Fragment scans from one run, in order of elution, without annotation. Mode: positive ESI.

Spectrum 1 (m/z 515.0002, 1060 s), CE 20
268.9981[1.000]
186.9932[0.762]
104.9925[0.491]
433.0050[0.330]
351.0022[0.111]
270.0016[0.065]
434.0087[0.038]
187.9969[0.030]
271.0027[0.014]
105.9959[0.010]

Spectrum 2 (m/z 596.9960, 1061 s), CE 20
268.9984[1.000]
433.0058[0.386]
186.9935[0.347]
515.0088[0.296]
104.9925[0.173]
270.0025[0.064]
351.0033[0.060]
434.0087[0.048]
516.0114[0.042]
187.9971[0.018]
271.0028[0.017]
517.0129[0.012]
435.0123[0.011]

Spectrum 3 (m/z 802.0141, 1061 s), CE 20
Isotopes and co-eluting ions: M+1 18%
515.0075[1.000]
433.0050[0.646]
268.9978[0.524]
597.0105[0.312]
679.0168[0.306]
761.0173[0.162]
516.0128[0.127]
351.0030[0.104]
434.0073[0.093]
186.9940[0.073]
680.0187[0.059]
598.0152[0.052]
762.0203[0.047]
270.0015[0.042]
104.9923[0.036]
517.0128[0.027]

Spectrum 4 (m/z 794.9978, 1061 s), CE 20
515.0087[1.000]
433.0057[0.738]
268.9982[0.641]
597.0099[0.342]
500.9937[0.272]
679.0165[0.199]
418.9907[0.143]
516.0138[0.133]
664.9996[0.124]
582.9996[0.122]
350.9983[0.117]
747.0032[0.102]
186.9936[0.099]
761.0166[0.096]
104.9928[0.093]
434.0117[0.088]
598.0212[0.063]
254.9816[0.058]

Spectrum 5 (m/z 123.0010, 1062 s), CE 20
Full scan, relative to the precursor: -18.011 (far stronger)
81.0312[1.000]

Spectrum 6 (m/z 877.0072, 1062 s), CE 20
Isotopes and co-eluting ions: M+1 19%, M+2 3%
515.0071[1.000]
433.0035[0.666]
268.9979[0.484]
597.0117[0.322]
679.0140[0.272]
500.9895[0.259]
761.0168[0.191]
665.0038[0.170]
516.0110[0.153]
829.0070[0.152]
582.9933[0.146]
747.0006[0.140]
843.0167[0.125]
418.9908[0.107]
351.0027[0.085]

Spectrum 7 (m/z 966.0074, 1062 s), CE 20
515.0082[1.000]
597.0129[0.483]
433.0063[0.425]
843.0190[0.405]
679.0143[0.365]
761.0223[0.321]
268.9985[0.286]
925.0278[0.211]
516.0124[0.145]
844.0237[0.126]
680.0203[0.082]
350.9987[0.080]

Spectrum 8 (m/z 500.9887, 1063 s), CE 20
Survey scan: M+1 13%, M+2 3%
268.9986[1.000]
186.9931[0.766]
104.9924[0.588]
254.9819[0.411]
418.9893[0.332]
433.0058[0.214]
172.9772[0.132]
351.0029[0.113]
336.9869[0.089]
270.0005[0.069]
500.9914[0.064]
187.9955[0.042]
255.9850[0.033]
419.9901[0.033]
90.9768[0.028]
434.0081[0.020]
271.0029[0.019]

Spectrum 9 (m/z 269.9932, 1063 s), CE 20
104.9925[1.000]
186.9935[0.086]
105.9960[0.021]

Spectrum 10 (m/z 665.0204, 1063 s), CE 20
268.9983[1.000]
500.9930[0.617]
515.0082[0.449]
433.0057[0.361]
418.9902[0.238]
254.9818[0.207]
186.9936[0.161]
351.0016[0.158]
104.9925[0.092]
270.0022[0.083]
336.9865[0.070]
582.9962[0.066]
516.0117[0.065]
501.9962[0.049]
597.0098[0.041]

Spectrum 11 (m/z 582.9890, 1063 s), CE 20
268.9977[1.000]
418.9880[0.371]
186.9932[0.364]
433.0046[0.337]
254.9812[0.319]
500.9918[0.271]
104.9925[0.227]
515.0090[0.114]
270.0012[0.075]
351.0021[0.055]
582.9935[0.043]
419.9948[0.040]
434.0103[0.040]
172.9767[0.038]
501.9978[0.029]
336.9873[0.028]
187.9976[0.028]

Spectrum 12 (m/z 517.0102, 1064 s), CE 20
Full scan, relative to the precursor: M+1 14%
268.9983[1.000]
186.9933[0.747]
104.9925[0.537]
433.0051[0.305]
351.0019[0.101]
515.0072[0.076]
270.0019[0.072]
434.0078[0.043]
187.9968[0.035]
271.0034[0.016]
435.0098[0.013]
352.0061[0.011]

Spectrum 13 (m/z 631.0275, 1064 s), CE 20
268.9980[1.000]
433.0056[0.413]
515.0078[0.355]
186.9934[0.203]
104.9927[0.181]
500.9927[0.174]
418.9892[0.130]
351.0022[0.118]
254.9825[0.115]
597.0116[0.094]
582.9933[0.064]
434.0092[0.063]
270.0020[0.050]
516.0093[0.050]
336.9886[0.033]
419.9926[0.026]

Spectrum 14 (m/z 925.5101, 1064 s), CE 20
515.0095[1.000]
597.0125[0.542]
433.0060[0.525]
679.0156[0.364]
761.0179[0.320]
843.0215[0.265]
268.9988[0.162]
516.0108[0.132]
598.0175[0.086]
680.0262[0.071]
434.0113[0.069]
762.0240[0.067]
351.0039[0.061]
844.0186[0.054]
517.0159[0.041]
763.0183[0.035]
599.0204[0.032]
681.0215[0.032]

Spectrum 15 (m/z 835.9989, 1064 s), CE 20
515.0089[1.000]
433.0058[0.704]
268.9986[0.610]
500.9932[0.321]
597.0129[0.278]
679.0179[0.269]
828.9975[0.147]
418.9915[0.138]
351.0017[0.126]
665.0005[0.118]
761.0094[0.117]
516.0102[0.110]
186.9942[0.109]
582.9969[0.104]
747.0026[0.089]
434.0092[0.074]
598.0131[0.060]
680.0168[0.058]

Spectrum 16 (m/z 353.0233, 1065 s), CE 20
104.9925[1.000]
186.9933[0.350]
268.9982[0.174]
105.9959[0.024]
187.9966[0.019]
270.0015[0.015]

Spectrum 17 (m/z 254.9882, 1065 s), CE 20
104.9927[1.000]
90.9768[0.234]
186.9936[0.046]
172.9770[0.035]
105.9965[0.022]

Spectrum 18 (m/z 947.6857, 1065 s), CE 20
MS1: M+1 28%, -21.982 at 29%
515.0056[1.000]
433.0056[0.614]
268.9984[0.402]
597.0160[0.356]
679.0173[0.320]
843.0092[0.266]
761.0246[0.236]
664.9977[0.217]

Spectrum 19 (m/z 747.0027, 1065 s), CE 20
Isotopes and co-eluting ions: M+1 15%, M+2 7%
268.9977[1.000]
433.0062[0.832]
515.0051[0.732]
500.9935[0.592]
418.9898[0.577]
582.9939[0.526]
747.0013[0.382]
597.0129[0.344]
351.0023[0.264]
254.9826[0.247]
664.9949[0.219]
186.9920[0.116]
434.0099[0.115]
516.0106[0.101]
584.0056[0.090]
270.0016[0.081]
501.9982[0.072]
336.9902[0.071]

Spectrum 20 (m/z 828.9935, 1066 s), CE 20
515.0082[1.000]
500.9915[0.579]
829.0015[0.514]
433.0042[0.499]
268.9972[0.474]
664.9963[0.295]
418.9874[0.255]
679.0153[0.192]
597.0158[0.156]
582.9979[0.152]
351.0009[0.152]
516.0117[0.140]
747.0092[0.139]
434.0118[0.077]
502.0009[0.076]

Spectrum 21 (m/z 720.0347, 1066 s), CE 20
268.9976[1.000]
515.0073[0.981]
433.0050[0.898]
597.0128[0.285]
186.9928[0.222]
679.0152[0.168]
351.0038[0.150]
516.0105[0.144]
434.0085[0.118]
270.0008[0.094]
104.9929[0.094]
598.0172[0.048]
680.0231[0.034]
517.0131[0.027]

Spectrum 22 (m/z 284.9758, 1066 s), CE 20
104.9933[1.000]

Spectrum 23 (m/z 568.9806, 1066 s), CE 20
268.9985[1.000]
254.9815[0.591]
186.9935[0.385]

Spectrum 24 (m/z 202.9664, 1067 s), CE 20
104.9922[1.000]

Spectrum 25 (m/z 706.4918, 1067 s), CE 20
268.9980[1.000]
433.0050[0.631]
515.0102[0.578]
500.9913[0.256]
351.0008[0.218]
186.9918[0.203]
597.0120[0.182]
418.9913[0.163]
104.9928[0.153]
516.0090[0.120]
679.0123[0.107]

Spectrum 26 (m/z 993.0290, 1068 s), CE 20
515.0099[1.000]
500.9944[0.704]
679.0170[0.472]
664.9954[0.463]
433.0069[0.420]
829.0055[0.347]
747.0063[0.326]
597.0079[0.314]
268.9988[0.304]
911.0038[0.244]

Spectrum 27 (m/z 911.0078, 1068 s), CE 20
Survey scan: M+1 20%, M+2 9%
515.0090[1.000]
500.9941[0.754]
433.0035[0.701]
910.9993[0.592]
597.0085[0.488]
582.9965[0.428]
268.9947[0.424]
746.9986[0.388]
664.9980[0.322]
829.0001[0.299]
761.0211[0.267]
679.0165[0.236]

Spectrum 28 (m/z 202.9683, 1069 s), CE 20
104.9925[1.000]

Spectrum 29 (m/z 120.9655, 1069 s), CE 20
81.0316[1.000]

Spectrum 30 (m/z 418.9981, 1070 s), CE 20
104.9926[1.000]
186.9930[0.488]
268.9978[0.454]
254.9818[0.330]
172.9775[0.127]
90.9768[0.085]
255.9858[0.025]
187.9948[0.024]
105.9966[0.023]

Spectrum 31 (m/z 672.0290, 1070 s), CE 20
268.9978[1.000]
433.0046[0.589]
515.0091[0.504]
500.9932[0.219]
351.0032[0.176]
186.9928[0.166]
104.9928[0.148]
418.9893[0.145]
254.9823[0.125]
597.0106[0.099]
516.0098[0.090]
665.0015[0.084]
270.0016[0.081]
434.0080[0.068]
582.9921[0.058]

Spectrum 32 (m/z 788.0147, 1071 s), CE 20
515.0065[1.000]
268.9988[0.998]
433.0056[0.868]
679.0214[0.280]
418.9896[0.278]
500.9926[0.230]
597.0065[0.184]

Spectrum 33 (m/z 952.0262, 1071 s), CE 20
515.0097[1.000]
433.0027[0.532]
268.9964[0.471]
597.0121[0.346]

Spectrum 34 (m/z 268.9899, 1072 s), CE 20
104.9925[1.000]
186.9933[0.090]
105.9959[0.019]

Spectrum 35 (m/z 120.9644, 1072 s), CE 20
81.0316[1.000]

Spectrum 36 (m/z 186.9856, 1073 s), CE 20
104.9926[1.000]
105.9961[0.026]

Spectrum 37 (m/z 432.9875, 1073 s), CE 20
104.9926[1.000]
268.9984[0.590]
186.9935[0.538]
270.0014[0.034]
105.9962[0.023]
187.9969[0.022]
351.0019[0.015]

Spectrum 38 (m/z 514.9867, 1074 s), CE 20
268.9980[1.000]
186.9934[0.729]
104.9924[0.494]
433.0050[0.377]
351.0024[0.124]
270.0010[0.065]
434.0080[0.038]
187.9971[0.033]
271.0022[0.012]
105.9958[0.012]
352.0064[0.012]
435.0105[0.010]

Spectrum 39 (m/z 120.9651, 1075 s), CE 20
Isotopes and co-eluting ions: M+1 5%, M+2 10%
81.0316[1.000]

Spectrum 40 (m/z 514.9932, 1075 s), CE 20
268.9979[1.000]
186.9933[0.684]
104.9924[0.484]
433.0047[0.371]
351.0021[0.122]
270.0014[0.063]
434.0078[0.046]
187.9973[0.027]
271.0026[0.015]
435.0098[0.012]
105.9956[0.011]
352.0062[0.011]

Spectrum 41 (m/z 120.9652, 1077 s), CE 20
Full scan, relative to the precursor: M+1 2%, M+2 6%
81.0308[1.000]

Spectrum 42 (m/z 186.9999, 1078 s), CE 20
104.9925[1.000]
105.9958[0.021]

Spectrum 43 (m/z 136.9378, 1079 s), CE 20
81.0306[1.000]

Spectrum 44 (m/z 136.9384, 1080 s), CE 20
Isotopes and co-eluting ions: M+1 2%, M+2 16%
81.0310[1.000]

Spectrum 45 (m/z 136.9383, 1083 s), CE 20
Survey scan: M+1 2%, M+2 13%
81.0313[1.000]

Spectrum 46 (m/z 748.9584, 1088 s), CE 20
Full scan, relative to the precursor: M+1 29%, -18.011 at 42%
433.0076[1.000]
268.9977[0.750]
284.9719[0.632]
582.9915[0.614]
500.9929[0.577]
515.0075[0.571]
418.9897[0.570]
448.9808[0.543]

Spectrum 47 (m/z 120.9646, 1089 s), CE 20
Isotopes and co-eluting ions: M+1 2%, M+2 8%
81.0313[1.000]

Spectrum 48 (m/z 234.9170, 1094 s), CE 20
136.9381[1.000]

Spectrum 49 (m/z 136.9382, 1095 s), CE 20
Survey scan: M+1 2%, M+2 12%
81.0311[1.000]

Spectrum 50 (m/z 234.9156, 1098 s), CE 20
136.9381[1.000]

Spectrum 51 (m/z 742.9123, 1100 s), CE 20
300.9455[1.000]
316.9188[0.706]

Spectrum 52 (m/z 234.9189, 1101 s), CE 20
136.9388[1.000]
138.9366[0.161]

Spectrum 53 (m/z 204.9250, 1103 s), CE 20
120.9652[1.000]
122.9228[0.407]

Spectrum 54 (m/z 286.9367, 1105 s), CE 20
120.9655[1.000]
136.9388[0.783]
122.9237[0.463]

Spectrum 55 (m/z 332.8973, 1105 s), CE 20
136.9386[1.000]
138.9360[0.187]

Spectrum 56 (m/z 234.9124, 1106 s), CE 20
136.9393[1.000]

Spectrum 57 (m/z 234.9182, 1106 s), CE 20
136.9385[1.000]

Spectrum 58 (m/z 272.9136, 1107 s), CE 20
122.9242[1.000]

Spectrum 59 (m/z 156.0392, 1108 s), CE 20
98.9749[1.000]

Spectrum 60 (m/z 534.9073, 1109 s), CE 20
136.9384[1.000]

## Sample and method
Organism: Homo sapiens
Acquired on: Bruker Impact II QqTOF
Clinical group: compensated NAFLD-related cirrhosis
Method: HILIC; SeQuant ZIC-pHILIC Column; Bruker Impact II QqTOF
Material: serum
Sample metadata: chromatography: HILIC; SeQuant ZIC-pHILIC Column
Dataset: Cirrhosis-related metabolomics study
